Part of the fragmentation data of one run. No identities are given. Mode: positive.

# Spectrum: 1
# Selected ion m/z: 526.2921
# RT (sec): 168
#Mass rel_int
151.044 17
154.062 27
181.050 100
241.103 18
265.142 16
267.097 13
267.155 82
268.161 19
522.929 14
526.289 56

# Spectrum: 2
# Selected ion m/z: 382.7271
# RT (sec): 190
#Mass rel_int
89.062 81
107.085 46
111.042 54
133.087 100
179.110 45
207.061 48
226.087 41
347.158 47
359.190 43
381.187 61

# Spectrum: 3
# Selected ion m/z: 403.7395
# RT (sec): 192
#Mass rel_int
89.060 87
133.086 100
144.078 28
177.110 58
181.042 26
218.102 23
233.069 41
251.081 42
277.094 32
305.161 25

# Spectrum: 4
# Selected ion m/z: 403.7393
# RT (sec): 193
#Mass rel_int
89.061 90
133.085 100
161.066 24
177.112 60
205.093 23
207.056 27
207.099 23
218.100 40
277.094 37
360.204 27

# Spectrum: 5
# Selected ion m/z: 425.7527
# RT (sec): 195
#Mass rel_int
89.060 54
131.072 17
133.086 100
177.111 50
207.058 20
218.099 15
240.108 21
243.125 15
251.080 17
277.097 32

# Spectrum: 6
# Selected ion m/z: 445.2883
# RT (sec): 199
#Mass rel_int
87.045 19
89.061 100
133.085 73
165.053 19
177.113 53
221.137 23
223.135 16
251.077 23
283.179 17
325.093 17

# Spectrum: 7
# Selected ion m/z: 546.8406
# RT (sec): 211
#Mass rel_int
89.061 56
133.087 100
133.114 9
142.096 9
159.101 10
177.112 28
195.124 13
221.139 14
265.167 9
303.099 9

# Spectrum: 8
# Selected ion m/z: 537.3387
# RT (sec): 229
#Mass rel_int
89.060 20
133.103 13
175.074 13
175.113 18
249.141 12
293.160 15
367.108 15
534.308 12
535.319 42
537.337 100

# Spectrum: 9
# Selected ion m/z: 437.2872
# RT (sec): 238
#Mass rel_int
135.117 5
171.079 5
217.137 6
251.133 5
335.202 6
393.233 5
417.263 17
419.281 8
435.269 27
437.289 100

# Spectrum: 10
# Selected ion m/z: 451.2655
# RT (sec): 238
#Mass rel_int
173.117 14
249.109 14
251.126 19
335.183 29
349.203 15
393.229 19
405.206 17
433.259 17
449.248 36
451.266 100

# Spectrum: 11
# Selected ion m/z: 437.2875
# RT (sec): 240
#Mass rel_int
99.047 8
153.090 12
181.051 10
203.054 8
226.237 8
319.150 9
417.262 8
435.237 52
435.269 40
437.288 100

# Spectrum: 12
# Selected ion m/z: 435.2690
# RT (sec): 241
#Mass rel_int
111.082 10
171.118 10
251.123 11
335.183 10
377.231 13
417.258 14
420.289 10
433.175 8
433.252 20
435.272 100

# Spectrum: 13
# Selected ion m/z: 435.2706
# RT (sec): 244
#Mass rel_int
175.096 14
189.111 14
213.112 13
227.128 15
245.137 14
319.150 13
335.182 14
401.219 12
433.253 15
435.271 100

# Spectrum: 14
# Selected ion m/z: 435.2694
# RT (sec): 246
#Mass rel_int
125.097 41
175.095 24
189.111 28
213.112 64
227.128 59
245.137 26
377.232 26
401.215 22
417.263 28
435.271 100

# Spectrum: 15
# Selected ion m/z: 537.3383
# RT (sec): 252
#Mass rel_int
127.112 12
133.086 15
157.100 13
177.110 12
218.172 12
519.275 12
525.283 14
534.281 12
535.325 74
537.338 100

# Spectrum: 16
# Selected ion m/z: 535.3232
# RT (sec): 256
#Mass rel_int
240.129 21
261.147 13
321.160 15
349.207 14
379.203 16
477.240 12
517.327 17
519.328 14
533.301 24
535.323 100

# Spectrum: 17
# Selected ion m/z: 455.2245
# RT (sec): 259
#Mass rel_int
127.109 17
175.077 11
179.107 11
189.114 22
211.094 30
245.136 41
246.141 12
267.120 30
452.269 13
455.224 100

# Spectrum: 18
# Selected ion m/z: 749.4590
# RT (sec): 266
#Mass rel_int
89.061 60
102.069 39
117.091 24
124.080 33
133.087 100
177.111 59
178.115 16
210.116 14
243.124 15
283.175 17

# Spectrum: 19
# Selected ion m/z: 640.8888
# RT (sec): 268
#Mass rel_int
89.061 96
102.068 39
117.092 26
133.086 100
175.096 25
177.112 72
188.107 16
221.139 21
393.204 28
639.353 23

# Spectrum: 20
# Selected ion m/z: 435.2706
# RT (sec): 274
#Mass rel_int
81.073 7
109.094 8
227.129 14
229.142 7
245.065 11
301.136 9
335.185 10
399.238 7
433.255 38
435.270 100

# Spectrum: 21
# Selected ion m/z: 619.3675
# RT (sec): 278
#Mass rel_int
289.940 23
331.955 25
393.971 31
455.986 29
457.984 19
475.994 21
477.991 37
540.006 100
558.019 31
617.369 23

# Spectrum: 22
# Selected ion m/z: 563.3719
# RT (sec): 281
#Mass rel_int
175.074 9
177.053 13
249.113 9
321.111 12
323.188 9
363.225 10
371.154 9
529.289 9
561.344 11
563.373 100

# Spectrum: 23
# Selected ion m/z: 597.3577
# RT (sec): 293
#Mass rel_int
125.096 12
221.081 12
227.132 12
277.140 10
353.189 11
405.224 10
409.223 14
409.255 14
595.352 28
597.359 100

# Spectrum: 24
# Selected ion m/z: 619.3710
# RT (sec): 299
#Mass rel_int
227.131 34
245.135 31
331.950 33
351.961 27
393.966 47
455.990 39
475.991 31
477.988 46
540.007 100
558.016 57

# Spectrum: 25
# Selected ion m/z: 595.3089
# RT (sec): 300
#Mass rel_int
107.089 16
127.078 15
161.103 14
209.081 51
267.119 14
343.223 16
407.202 15
409.217 17
593.327 29
595.307 100

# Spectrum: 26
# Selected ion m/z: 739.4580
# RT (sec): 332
#Mass rel_int
121.100 10
251.124 10
353.231 10
356.160 8
393.214 9
399.236 9
409.215 13
737.398 16
737.478 15
739.458 100

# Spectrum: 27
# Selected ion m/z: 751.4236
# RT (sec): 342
#Mass rel_int
165.087 13
185.084 13
189.112 14
253.158 14
377.204 14
577.338 17
749.343 15
749.402 33
749.449 44
751.421 100

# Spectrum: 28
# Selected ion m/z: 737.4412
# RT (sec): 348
#Mass rel_int
125.092 13
145.100 14
209.082 12
227.127 21
239.128 15
351.213 20
361.191 12
409.218 21
735.434 24
737.446 100

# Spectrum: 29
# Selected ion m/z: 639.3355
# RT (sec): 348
#Mass rel_int
121.100 17
191.138 13
227.126 21
339.156 20
423.198 16
451.232 21
465.248 18
637.308 19
637.353 28
639.337 100

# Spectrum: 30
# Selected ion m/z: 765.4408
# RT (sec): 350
#Mass rel_int
111.083 13
305.181 10
351.215 20
381.192 11
437.212 19
467.199 10
577.337 10
763.425 27
763.464 14
765.438 100

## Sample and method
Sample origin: Homo sapiens
Mass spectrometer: maXis
Preparation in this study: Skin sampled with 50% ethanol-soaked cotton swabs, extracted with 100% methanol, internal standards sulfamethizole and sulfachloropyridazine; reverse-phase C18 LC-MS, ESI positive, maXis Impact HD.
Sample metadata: side: Left; extract: methanol 100%; material: face skin swab; method: reverse phase C18, ESI positive, maXis Impact HD; time: clinic visit; treatment: immunosuppressant therapy after organ transplant; clinical group: transplant recipients, chronic illness
Dataset: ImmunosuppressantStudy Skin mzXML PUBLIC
